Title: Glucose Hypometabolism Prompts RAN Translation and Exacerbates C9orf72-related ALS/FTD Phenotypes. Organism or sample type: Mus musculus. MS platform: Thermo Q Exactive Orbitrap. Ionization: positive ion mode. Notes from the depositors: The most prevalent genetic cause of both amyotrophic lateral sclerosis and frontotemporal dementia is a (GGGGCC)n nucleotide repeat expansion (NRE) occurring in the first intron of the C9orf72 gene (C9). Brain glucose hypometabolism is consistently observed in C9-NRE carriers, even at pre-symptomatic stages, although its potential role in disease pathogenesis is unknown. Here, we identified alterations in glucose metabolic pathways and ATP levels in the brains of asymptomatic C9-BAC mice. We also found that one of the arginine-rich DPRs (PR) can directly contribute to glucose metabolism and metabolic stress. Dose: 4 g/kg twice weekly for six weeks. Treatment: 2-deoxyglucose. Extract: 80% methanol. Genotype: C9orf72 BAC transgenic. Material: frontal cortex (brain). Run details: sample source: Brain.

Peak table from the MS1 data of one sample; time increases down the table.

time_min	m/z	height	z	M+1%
2.63	254.222	5.7e4	-	-
2.65	682.070	4.0e5	1	25
2.65	184.169	3.6e5	-	-
2.65	219.083	2.3e5	-	-
2.65	80.049	1.1e5	-	-
2.65	157.083	9.4e4	-	-
2.65	174.112	7.1e4	-	-
2.65	117.102	6.9e4	-	-
2.65	196.206	5.6e4	-	-
2.67	123.091	1.5e5	-	-
2.67	534.352	1.4e5	-	-
2.67	156.102	1.2e5	-	-
2.67	272.221	1.0e5	-	-
2.67	230.139	5.4e4	-	-
2.69	338.213	4.0e5	-	-
2.69	338.218	3.1e5	-	-
2.69	227.175	2.8e5	-	-
2.69	165.112	2.3e5	-	-
2.69	228.232	2.1e5	-	-
2.69	199.180	1.7e5	-	-
2.69	182.138	1.4e5	-	-
2.69	459.326	9.5e4	-	-
2.69	136.021	8.3e4	-	-
2.69	338.201	8.0e4	-	-
2.69	495.316	8.0e4	-	-
2.69	368.263	7.9e4	-	-
2.69	336.228	7.9e4	-	-
2.69	781.510	7.6e4	-	-
2.69	536.164	7.0e4	-	-
2.69	583.870	6.7e4	-	-
2.72	218.211	4.0e5	-	-
2.72	255.064	2.2e5	-	-
2.72	382.242	2.1e5	-	-
2.72	178.107	2.0e5	-	-
2.72	137.107	1.8e5	-	-
2.72	360.216	1.7e5	-	-
2.72	306.278	1.6e5	-	-
2.72	253.175	1.5e5	-	-
2.72	322.185	1.3e5	-	-
2.72	402.259	1.3e5	3	56
2.72	133.086	1.2e5	-	-
2.72	177.112	1.2e5	-	-
2.72	406.776	1.0e5	-	-
2.72	336.289	1.0e5	-	-
2.72	233.078	8.8e4	-	-
2.72	169.097	7.2e4	-	-
2.72	145.076	6.9e4	-	-
2.72	381.246	5.8e4	-	-
2.74	181.028	4.9e5	-	-
2.74	234.221	1.9e5	-	-
2.74	186.221	1.6e5	-	-
2.74	204.105	1.5e5	-	-
2.74	166.086	1.1e5	-	-
2.74	84.557	1.0e5	-	-
2.74	216.159	9.5e4	-	-
2.74	444.278	8.2e4	-	-
2.74	185.128	7.3e4	-	-
2.76	364.231	2.4e5	-	-
2.76	563.845	1.5e5	-	-
2.76	186.148	9.3e4	-	-
2.76	470.232	9.2e4	-	-
2.76	246.206	7.3e4	-	-
2.76	459.827	6.1e4	-	-
2.78	128.107	4.5e5	-	-
2.78	246.221	2.1e5	-	-
2.78	130.122	2.1e5	-	-
2.78	282.172	1.8e5	-	-
2.78	183.112	1.8e5	-	-
2.78	421.782	1.4e5	-	-
2.78	380.217	1.3e5	-	-
2.78	566.016	8.2e4	-	-
2.78	214.216	8.2e4	-	-
2.78	150.091	6.8e4	-	-
2.78	279.136	6.5e4	-	-
2.78	296.200	5.6e4	-	-
2.80	382.224	4.6e5	-	-
2.80	183.149	3.2e5	-	-
2.80	172.096	2.1e5	-	-
2.80	129.102	2.0e5	-	-
2.80	381.220	1.3e5	-	-
2.80	325.124	1.1e5	-	-
2.80	364.267	1.0e5	-	-
2.80	133.076	9.2e4	-	-
2.80	182.190	9.1e4	-	-
2.80	490.822	8.8e4	-	-
2.80	147.091	8.5e4	-	-
2.80	468.287	7.0e4	-	-
2.80	324.237	6.2e4	-	-
2.80	368.281	5.6e4	-	-
2.80	214.090	5.0e4	-	-
2.82	410.267	1.2e5	-	-
2.82	630.322	1.2e5	-	-
2.82	259.017	1.1e5	-	-
2.82	227.127	1.0e5	-	-
2.82	168.101	9.2e4	-	-
2.82	566.375	9.0e4	-	-
2.82	221.110	4.6e4	-	-
2.84	110.060	2.5e5	-	-
2.84	612.412	2.0e5	2	58
2.84	812.497	1.7e5	2	98
